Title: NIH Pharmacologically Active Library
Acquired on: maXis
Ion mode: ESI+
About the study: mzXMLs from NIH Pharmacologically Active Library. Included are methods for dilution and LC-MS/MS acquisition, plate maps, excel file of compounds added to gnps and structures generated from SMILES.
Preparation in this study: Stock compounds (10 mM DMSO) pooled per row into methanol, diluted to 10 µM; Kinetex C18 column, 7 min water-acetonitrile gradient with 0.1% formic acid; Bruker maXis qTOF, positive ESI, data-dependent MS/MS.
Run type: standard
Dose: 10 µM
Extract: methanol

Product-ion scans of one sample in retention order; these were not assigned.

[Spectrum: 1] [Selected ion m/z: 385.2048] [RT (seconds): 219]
peak_mz	abundance (%)
140.109	69
144.079	43
151.066	36
178.118	45
179.015	39
186.089	56
191.112	34
197.110	36
198.122	36
205.136	47
206.076	36
207.063	35
209.090	44
224.128	44
245.970	35
248.122	46
272.158	100
327.146	41
343.187	59
355.194	56
355.699	35
371.184	39
$$$$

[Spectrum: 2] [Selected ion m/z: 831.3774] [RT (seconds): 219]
peak_mz	abundance (%)
267.085	12
281.181	11
348.086	11
349.152	11
353.188	15
390.136	13
490.241	11
508.238	13
523.342	11
540.287	39
541.264	12
541.298	24
579.299	17
587.249	11
661.354	12
665.282	12
670.341	12
743.338	11
749.380	20
771.377	16
772.370	18
831.387	100
$$$$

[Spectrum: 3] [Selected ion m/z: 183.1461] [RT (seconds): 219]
peak_mz	abundance (%)
98.987	100
122.955	36
134.942	23
138.953	31
174.977	32
$$$$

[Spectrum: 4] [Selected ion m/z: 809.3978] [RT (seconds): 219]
peak_mz	abundance (%)
133.058	36
144.079	38
167.070	68
196.987	33
220.111	38
225.138	41
351.167	50
353.185	64
362.177	38
381.154	38
381.220	34
522.260	36
523.290	50
538.245	48
539.275	47
540.283	100
541.290	43
568.299	36
732.383	55
749.393	80
791.402	70
807.350	52
$$$$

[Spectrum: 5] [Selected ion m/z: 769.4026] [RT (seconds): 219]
peak_mz	abundance (%)
222.949	62
225.132	51
239.169	57
240.133	58
240.213	54
244.997	50
304.152	49
323.095	56
348.108	50
355.202	49
376.788	49
420.873	50
422.782	69
459.192	68
476.776	49
499.287	49
503.678	51
524.303	56
741.074	49
751.413	83
752.387	65
767.425	100
$$$$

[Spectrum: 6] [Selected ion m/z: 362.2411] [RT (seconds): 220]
peak_mz	abundance (%)
124.117	17
143.086	18
144.079	24
165.108	17
182.090	31
192.085	16
193.096	19
205.103	31
207.115	22
213.075	22
219.114	38
220.098	16
234.127	25
246.143	20
247.134	19
252.832	18
285.137	17
287.884	19
324.213	16
342.222	26
344.238	100
345.240	37
$$$$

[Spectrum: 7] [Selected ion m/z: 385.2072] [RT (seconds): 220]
peak_mz	abundance (%)
103.955	95
123.121	79
128.066	86
138.059	81
145.046	65
146.093	70
152.074	78
164.084	100
173.058	78
174.091	68
184.079	70
189.075	65
198.097	75
202.121	84
205.125	94
222.088	70
230.108	83
245.106	79
255.131	79
273.124	95
290.130	65
311.158	68
$$$$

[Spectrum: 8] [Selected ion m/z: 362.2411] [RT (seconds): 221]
peak_mz	abundance (%)
129.070	17
143.094	9
182.095	14
205.097	12
206.103	9
207.117	19
217.102	16
219.118	22
234.127	27
235.131	9
246.129	12
247.130	10
260.141	20
262.155	10
287.168	15
328.206	12
342.221	30
343.224	9
344.237	71
345.238	29
346.228	12
362.245	100
$$$$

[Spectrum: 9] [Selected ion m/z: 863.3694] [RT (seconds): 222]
peak_mz	abundance (%)
107.969	40
140.098	48
142.115	53
200.103	46
202.076	45
222.126	53
376.217	48
405.207	54
419.193	48
443.019	42
472.168	50
554.248	55
572.281	54
573.274	44
611.314	54
680.364	43
681.372	42
705.359	47
745.335	45
794.296	43
803.374	59
863.380	100
$$$$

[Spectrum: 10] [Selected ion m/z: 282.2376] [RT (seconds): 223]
peak_mz	abundance (%)
91.051	4
93.072	7
138.127	100
139.131	15
282.240	19
$$$$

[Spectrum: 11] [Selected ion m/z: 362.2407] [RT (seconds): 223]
peak_mz	abundance (%)
98.979	5
129.067	7
136.111	5
160.907	7
202.104	8
207.117	13
208.117	6
217.100	12
219.113	8
221.151	6
231.112	6
233.135	5
234.120	11
234.139	7
236.137	5
260.143	6
262.160	8
287.155	6
342.217	15
344.238	27
345.237	13
362.246	100
$$$$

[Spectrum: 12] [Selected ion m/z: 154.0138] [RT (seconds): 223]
peak_mz	abundance (%)
45.025	18
83.999	34
99.001	40
100.999	40
107.077	27
126.007	31
134.940	16
135.047	30
137.045	44
154.015	100
$$$$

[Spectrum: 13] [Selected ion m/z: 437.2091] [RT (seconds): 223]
peak_mz	abundance (%)
107.087	47
122.096	69
123.094	64
144.075	56
151.077	57
158.079	43
158.099	49
173.071	47
175.098	63
188.105	100
191.109	61
197.079	51
202.129	43
228.135	44
230.000	51
272.125	91
278.133	78
309.140	70
338.202	52
340.203	48
361.681	48
370.180	44
$$$$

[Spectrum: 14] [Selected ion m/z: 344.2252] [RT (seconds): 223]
peak_mz	abundance (%)
58.960	23
116.052	36
117.053	23
123.121	20
144.044	43
144.077	18
145.052	24
158.099	21
172.028	28
173.034	36
187.088	22
188.091	22
198.975	18
215.083	69
216.083	23
229.089	23
265.056	21
271.143	100
272.134	20
272.158	19
298.187	19
324.152	21
$$$$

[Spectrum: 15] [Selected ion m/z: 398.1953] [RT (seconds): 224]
peak_mz	abundance (%)
110.099	17
133.064	20
136.073	23
167.070	20
170.078	17
171.083	22
198.102	34
200.099	24
214.125	17
220.111	22
234.130	60
237.128	17
253.130	16
264.138	100
268.176	17
317.669	25
322.674	25
324.679	16
338.181	33
341.154	29
341.159	22
354.152	20
$$$$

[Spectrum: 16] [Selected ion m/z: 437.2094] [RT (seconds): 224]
peak_mz	abundance (%)
93.047	24
108.081	25
115.123	24
117.017	26
122.095	100
124.110	42
145.075	25
152.032	27
191.080	25
194.090	30
194.120	23
196.038	26
199.104	23
202.107	26
258.109	29
259.131	35
262.116	26
310.941	37
316.666	25
379.214	25
393.174	24
426.218	25
$$$$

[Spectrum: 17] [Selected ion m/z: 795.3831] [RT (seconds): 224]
peak_mz	abundance (%)
93.068	52
168.083	52
182.086	52
207.100	52
214.121	54
254.147	59
353.180	53
437.260	60
442.273	69
457.831	65
469.233	59
528.290	52
545.333	54
551.290	52
610.280	100
612.312	59
614.309	52
645.119	58
677.351	53
705.350	57
736.386	64
736.438	64
$$$$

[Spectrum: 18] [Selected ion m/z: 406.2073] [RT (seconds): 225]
peak_mz	abundance (%)
122.094	84
134.063	66
140.105	52
144.077	87
154.121	77
156.089	52
175.109	57
183.091	60
197.084	75
204.112	58
235.083	58
237.142	80
272.145	90
273.133	100
292.161	58
324.671	58
325.180	53
332.657	52
355.139	94
355.737	61
360.165	60
374.177	64
$$$$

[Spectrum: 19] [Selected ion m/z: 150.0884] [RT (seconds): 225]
peak_mz	abundance (%)
47.059	40
66.915	49
103.056	41
106.067	100
107.050	39
107.073	47
132.079	41
$$$$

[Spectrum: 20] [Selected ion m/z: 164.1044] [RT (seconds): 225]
peak_mz	abundance (%)
105.060	27
106.066	100
107.072	67
122.094	30
123.895	12
132.084	21
132.918	15
146.060	31
$$$$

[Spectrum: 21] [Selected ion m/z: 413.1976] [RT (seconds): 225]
peak_mz	abundance (%)
102.995	62
105.084	56
109.088	54
126.088	67
138.091	57
140.104	91
141.113	52
150.153	57
153.092	75
156.143	66
174.099	58
187.088	56
194.075	56
233.089	55
237.129	55
240.105	56
241.121	53
246.957	55
271.155	63
275.078	55
280.156	52
371.206	100
$$$$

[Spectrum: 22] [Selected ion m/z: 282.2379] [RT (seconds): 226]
peak_mz	abundance (%)
138.127	100
139.129	13
282.241	36
$$$$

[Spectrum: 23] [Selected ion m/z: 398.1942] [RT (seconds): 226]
peak_mz	abundance (%)
60.030	38
135.081	30
138.087	30
155.076	34
170.086	39
174.091	37
214.120	52
226.137	53
227.132	46
234.128	30
257.119	30
264.137	100
279.147	32
313.663	53
322.674	34
324.173	42
324.661	57
338.174	43
341.152	46
347.181	46
352.169	34
368.680	34
$$$$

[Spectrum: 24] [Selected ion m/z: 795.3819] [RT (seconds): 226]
peak_mz	abundance (%)
212.118	55
226.110	36
268.164	36
311.183	44
337.203	45
339.154	41
340.174	42
355.208	46
370.229	47
388.173	38
434.340	46
456.828	40
470.271	41
606.333	38
615.286	40
616.353	43
657.789	39
703.372	36
704.347	36
705.366	58
721.350	100
778.417	41
$$$$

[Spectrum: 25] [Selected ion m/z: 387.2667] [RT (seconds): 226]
peak_mz	abundance (%)
50.898	11
73.023	9
97.036	8
103.965	10
131.070	11
143.090	12
147.098	12
147.115	9
151.086	10
157.907	11
171.058	8
178.119	47
202.104	10
205.128	100
206.133	15
216.113	12
223.142	8
229.089	10
240.831	10
310.162	12
317.847	8
328.881	8
$$$$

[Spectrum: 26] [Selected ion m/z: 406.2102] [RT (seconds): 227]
peak_mz	abundance (%)
44.919	32
122.094	79
144.078	64
151.069	35
161.076	34
170.074	44
172.111	47
193.068	41
195.092	32
206.122	48
217.119	33
226.095	39
241.128	34
246.139	35
263.151	62
271.145	100
272.112	47
272.151	49
282.138	36
304.133	38
334.162	40
345.185	35
$$$$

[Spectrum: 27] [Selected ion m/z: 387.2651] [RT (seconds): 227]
peak_mz	abundance (%)
110.896	37
120.059	34
143.066	44
154.123	38
156.066	59
159.801	40
178.123	100
179.121	31
194.900	28
202.107	36
205.128	85
205.856	38
206.123	33
209.081	47
213.145	41
229.197	41
240.846	49
267.128	40
364.978	33
368.153	48
369.238	53
385.242	32
$$$$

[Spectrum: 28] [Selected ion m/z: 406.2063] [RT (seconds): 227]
peak_mz	abundance (%)
124.115	36
144.080	35
150.091	51
179.057	40
179.079	31
183.093	36
190.092	34
199.107	34
200.102	32
214.087	32
227.111	38
237.203	33
242.152	54
253.135	37
271.149	86
272.150	100
293.173	36
327.147	34
342.173	43
355.139	33
355.203	45
376.199	42
$$$$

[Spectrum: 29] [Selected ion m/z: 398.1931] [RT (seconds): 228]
peak_mz	abundance (%)
117.073	43
119.043	36
138.089	38
140.104	100
145.053	39
180.077	42
188.102	36
198.131	41
199.076	36
206.114	42
207.077	36
210.113	38
220.105	40
260.096	41
272.171	47
295.043	41
313.199	40
339.693	44
347.181	70
354.166	41
357.157	57
393.774	37
$$$$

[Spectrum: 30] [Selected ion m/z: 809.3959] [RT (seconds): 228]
peak_mz	abundance (%)
95.081	13
125.902	12
135.102	13
154.121	13
159.906	13
166.882	12
169.080	13
214.118	15
233.125	12
238.041	12
281.112	17
281.159	22
337.190	19
353.183	21
356.211	19
486.324	17
527.226	25
540.285	28
731.375	17
750.419	13
777.411	17
809.406	100
$$$$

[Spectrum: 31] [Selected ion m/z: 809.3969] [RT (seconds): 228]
peak_mz	abundance (%)
144.082	18
156.095	7
188.105	7
222.109	9
224.127	7
225.138	10
265.169	11
283.173	7
322.160	8
327.162	9
338.183	7
353.189	24
354.194	17
355.194	8
398.194	7
483.246	8
524.271	7
528.238	11
542.281	8
750.375	9
777.388	9
809.406	100
$$$$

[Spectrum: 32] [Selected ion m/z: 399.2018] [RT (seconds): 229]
peak_mz	abundance (%)
106.063	100
110.094	65
122.094	68
124.109	53
130.066	62
133.053	74
134.092	63
140.105	73
144.078	53
150.091	70
156.081	91
163.077	87
170.097	66
173.095	66
193.085	98
246.136	56
299.139	57
313.124	53
318.691	53
327.144	68
330.163	63
339.185	64
$$$$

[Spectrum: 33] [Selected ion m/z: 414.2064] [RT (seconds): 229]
peak_mz	abundance (%)
122.101	42
124.111	100
131.082	42
137.115	51
145.088	56
154.121	99
161.107	42
169.074	45
170.068	84
177.116	44
187.085	70
200.109	70
234.129	62
281.106	57
313.209	50
315.160	62
346.102	43
354.203	45
356.161	50
377.809	44
405.212	69
405.704	65
$$$$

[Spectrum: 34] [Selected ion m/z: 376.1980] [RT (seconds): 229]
peak_mz	abundance (%)
100.079	92
115.068	80
133.895	70
143.092	70
145.039	73
165.108	75
166.122	72
174.073	81
187.097	73
195.083	86
202.108	100
207.143	98
211.084	73
211.118	81
212.114	75
216.090	84
227.117	87
242.144	70
289.179	73
316.667	80
330.128	87
337.174	83
$$$$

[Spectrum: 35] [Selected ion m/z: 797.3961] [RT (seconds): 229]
peak_mz	abundance (%)
108.084	71
130.060	66
136.106	60
144.083	100
174.089	58
228.093	53
233.016	74
253.183	71
267.186	65
280.815	55
323.132	61
323.187	69
337.184	57
353.204	78
366.181	57
453.203	57
493.032	66
506.246	62
525.252	58
552.740	65
607.300	57
634.321	58
$$$$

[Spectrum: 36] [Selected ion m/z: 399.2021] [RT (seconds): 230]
peak_mz	abundance (%)
97.060	29
108.078	28
124.108	100
130.063	42
144.083	40
157.077	36
171.084	44
173.078	30
183.098	32
187.100	32
199.118	28
219.106	32
234.112	33
239.117	28
247.120	42
252.108	31
272.118	39
283.194	28
298.130	49
298.139	43
310.157	43
313.125	41
$$$$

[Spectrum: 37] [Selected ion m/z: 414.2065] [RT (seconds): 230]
peak_mz	abundance (%)
84.023	49
110.096	70
119.036	62
122.094	46
133.062	42
138.090	46
144.080	66
154.124	95
167.070	63
178.032	42
182.091	50
183.088	43
186.064	47
188.109	46
200.103	52
228.084	44
263.152	42
272.125	100
281.142	43
313.167	54
357.155	47
389.184	45
$$$$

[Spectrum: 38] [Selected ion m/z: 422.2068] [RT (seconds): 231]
peak_mz	abundance (%)
111.080	82
122.103	56
144.082	52
147.064	54
154.120	54
156.051	69
174.086	53
177.092	58
178.090	52
189.106	55
193.065	58
194.900	57
209.093	53
215.093	100
228.126	54
304.141	53
323.140	56
325.153	53
339.154	56
344.183	64
362.716	62
377.151	64
$$$$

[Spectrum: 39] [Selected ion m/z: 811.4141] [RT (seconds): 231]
peak_mz	abundance (%)
144.079	6
224.127	29
225.135	15
265.171	6
295.181	7
323.174	7
337.191	10
353.184	12
355.199	17
522.275	8
524.286	6
540.283	9
542.300	18
543.303	9
649.367	5
650.381	5
733.392	7
751.403	16
752.397	7
793.409	8
809.411	11
811.425	100
$$$$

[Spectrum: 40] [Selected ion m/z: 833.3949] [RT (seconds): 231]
peak_mz	abundance (%)
107.085	9
188.108	10
200.106	9
224.127	48
225.132	28
226.132	11
354.197	14
480.248	14
532.269	9
540.290	9
542.295	35
543.297	17
581.308	10
649.372	15
697.334	9
733.405	11
744.357	9
751.410	18
752.404	12
773.385	62
774.381	37
833.407	100
$$$$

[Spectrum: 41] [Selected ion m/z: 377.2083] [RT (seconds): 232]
peak_mz	abundance (%)
124.111	38
130.062	56
149.099	42
167.065	38
177.071	38
183.121	42
184.075	38
195.083	55
201.072	38
203.116	43
206.119	48
208.087	38
228.105	56
235.086	38
260.125	38
280.158	44
289.178	66
297.163	38
304.163	100
310.162	69
313.191	40
366.200	42
$$$$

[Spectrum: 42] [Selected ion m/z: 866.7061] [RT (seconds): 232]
peak_mz	abundance (%)
179.058	5
210.111	10
272.155	9
325.693	4
331.667	5
332.689	5
346.198	5
346.700	5
351.192	5
355.200	11
355.700	7
361.178	5
361.220	4
376.205	50
376.707	20
377.210	10
385.205	9
397.709	5
406.216	100
406.718	64
407.216	16
407.719	7
$$$$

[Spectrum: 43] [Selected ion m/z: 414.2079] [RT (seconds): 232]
peak_mz	abundance (%)
96.046	18
124.112	17
136.113	27
138.089	39
144.077	28
154.121	100
156.142	18
167.070	21
198.088	16
258.106	17
267.148	27
272.124	40
273.128	24
279.146	24
279.167	20
299.131	18
300.121	20
325.132	28
329.155	18
357.164	19
369.148	16
389.182	23
$$$$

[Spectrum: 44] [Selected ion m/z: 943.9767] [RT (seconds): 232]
peak_mz	abundance (%)
219.904	59
283.172	48
370.244	50
373.007	32
376.204	58
377.201	51
378.985	35
458.105	31
530.799	59
536.164	46
564.297	34
607.436	31
669.932	39
677.785	32
773.376	100
819.391	36
828.431	50
833.428	32
834.372	33
835.387	36
842.975	40
852.205	33
$$$$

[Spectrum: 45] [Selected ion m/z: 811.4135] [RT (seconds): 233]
peak_mz	abundance (%)
144.081	31
158.098	21
164.106	22
224.127	100
225.135	39
228.100	21
265.171	24
323.175	25
337.187	38
353.184	25
355.197	98
356.200	25
522.272	21
523.272	21
524.285	27
542.296	69
649.368	24
751.408	63
752.415	32
793.413	44
794.426	24
809.409	40
$$$$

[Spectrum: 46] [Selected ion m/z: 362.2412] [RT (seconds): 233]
peak_mz	abundance (%)
129.070	8
155.086	3
179.084	4
205.099	13
207.116	12
217.103	6
218.107	4
219.117	5
233.132	4
234.125	14
243.110	3
246.127	5
260.143	6
261.146	3
262.158	4
286.162	4
304.175	4
342.220	9
343.225	5
344.234	28
345.233	7
362.246	100
$$$$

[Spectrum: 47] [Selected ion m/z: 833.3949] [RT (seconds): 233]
peak_mz	abundance (%)
140.115	37
203.084	21
224.129	43
225.132	34
237.142	27
258.106	25
329.170	25
353.188	37
354.190	27
462.249	25
522.272	20
524.283	46
542.306	61
593.316	20
649.363	29
713.359	28
745.339	20
751.407	24
752.388	31
773.379	100
774.397	30
776.440	26
$$$$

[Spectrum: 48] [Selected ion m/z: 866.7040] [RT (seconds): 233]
peak_mz	abundance (%)
178.087	10
195.156	10
198.117	11
272.152	13
289.145	10
312.188	11
325.192	39
346.192	21
346.701	12
355.199	25
361.360	11
376.207	53
376.706	26
377.209	11
378.195	11
385.209	18
405.199	10
405.672	16
406.215	100
406.715	81
407.221	21
407.716	20
$$$$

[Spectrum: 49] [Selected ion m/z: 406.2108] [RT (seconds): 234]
peak_mz	abundance (%)
122.095	19
124.111	31
130.065	14
140.106	23
144.079	15
151.076	14
168.071	15
170.077	17
171.086	14
172.076	14
178.095	17
187.096	14
188.105	15
189.108	19
200.106	15
210.111	18
272.155	100
311.149	14
342.172	17
343.174	16
355.200	23
369.154	14
$$$$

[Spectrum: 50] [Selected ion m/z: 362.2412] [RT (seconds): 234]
peak_mz	abundance (%)
105.069	3
121.061	4
129.067	4
179.087	3
192.094	4
205.099	12
206.102	3
207.116	9
217.097	6
234.126	20
235.125	4
246.127	6
248.142	4
260.142	6
262.157	4
286.162	5
316.202	4
342.220	12
343.228	4
344.235	36
345.237	11
362.246	100
$$$$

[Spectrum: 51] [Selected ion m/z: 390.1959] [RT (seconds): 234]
peak_mz	abundance (%)
110.100	32
119.036	49
123.112	31
135.045	29
143.094	30
173.081	27
186.097	30
189.914	26
201.957	28
202.078	36
209.106	38
210.125	33
214.128	57
226.125	27
235.157	26
239.087	26
256.140	100
316.180	39
318.124	28
330.180	39
330.689	38
339.183	42
$$$$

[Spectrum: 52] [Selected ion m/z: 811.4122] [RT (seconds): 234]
peak_mz	abundance (%)
87.012	33
154.096	37
154.122	45
159.110	31
214.122	31
224.127	39
226.143	31
250.102	31
335.165	40
337.177	43
353.186	44
354.176	96
355.204	97
453.105	32
463.249	37
522.277	34
541.245	38
541.282	37
733.373	45
752.409	35
791.406	35
809.415	100
$$$$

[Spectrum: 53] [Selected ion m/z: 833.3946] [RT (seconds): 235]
peak_mz	abundance (%)
107.966	42
122.098	42
157.085	42
201.101	44
224.129	75
295.170	48
318.149	44
387.174	43
506.747	42
522.290	64
533.330	46
540.285	64
542.294	56
592.228	47
733.388	50
735.412	42
741.331	43
751.400	43
752.403	67
773.383	56
775.415	57
833.393	100
$$$$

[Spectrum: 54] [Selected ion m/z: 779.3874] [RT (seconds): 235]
peak_mz	abundance (%)
134.989	25
223.112	31
226.955	29
251.145	50
260.125	35
263.154	26
293.169	29
318.135	27
323.169	47
378.079	31
401.166	27
414.884	27
450.254	27
467.293	28
470.228	28
481.242	26
483.235	26
527.246	38
541.279	26
542.252	28
598.712	29
779.391	100
$$$$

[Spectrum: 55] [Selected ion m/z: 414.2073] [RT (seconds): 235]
peak_mz	abundance (%)
108.079	12
122.095	16
124.111	32
133.053	12
136.113	26
144.080	14
154.123	100
167.070	12
168.080	38
182.096	15
186.093	12
244.096	15
272.127	42
273.130	18
297.138	12
313.131	14
325.131	16
327.146	15
355.144	16
357.158	13
389.184	27
401.182	12
$$$$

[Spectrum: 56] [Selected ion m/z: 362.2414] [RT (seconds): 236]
peak_mz	abundance (%)
105.070	12
109.063	16
121.065	17
128.060	16
129.070	20
143.084	16
145.102	28
179.087	15
205.101	19
207.113	48
217.098	23
234.129	30
246.130	19
260.143	17
262.159	14
269.183	14
286.160	19
304.173	13
342.220	19
343.220	15
344.237	100
345.237	28
$$$$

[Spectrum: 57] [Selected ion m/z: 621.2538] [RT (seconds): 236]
peak_mz	abundance (%)
136.990	25
178.212	25
183.078	19
227.120	21
257.985	28
258.791	20
258.938	21
259.057	100
259.124	19
260.059	62
261.092	19
275.025	23
277.066	20
384.867	19
385.201	23
386.200	20
389.178	24
397.134	20
442.500	28
466.184	19
473.826	19
601.681	21
$$$$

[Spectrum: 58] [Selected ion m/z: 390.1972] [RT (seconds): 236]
peak_mz	abundance (%)
45.973	71
110.098	66
116.104	86
136.110	58
149.021	55
150.024	74
168.858	60
196.094	100
199.054	58
215.119	63
220.125	62
246.148	54
247.771	57
250.171	58
256.146	71
269.887	82
286.117	55
303.781	62
343.150	52
357.157	52
380.215	69
385.281	57
$$$$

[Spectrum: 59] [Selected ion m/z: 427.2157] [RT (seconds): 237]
peak_mz	abundance (%)
104.056	25
122.095	40
156.111	24
164.100	24
169.075	26
170.075	26
178.090	45
182.119	54
188.110	25
198.081	24
221.128	25
224.124	26
238.085	24
256.115	42
293.161	100
293.207	25
307.158	25
340.207	24
352.174	31
356.176	25
367.196	43
385.198	30
$$$$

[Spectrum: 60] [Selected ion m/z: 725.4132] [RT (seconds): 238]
peak_mz	abundance (%)
64.033	19
121.065	38
147.079	19
152.069	20
159.082	18
167.088	20
183.117	18
199.116	18
201.125	18
223.094	18
227.105	18
239.144	34
251.179	20
267.176	42
270.198	18
297.146	18
324.034	18
362.244	27
363.213	100
363.255	24
364.217	33
583.094	18
$$$$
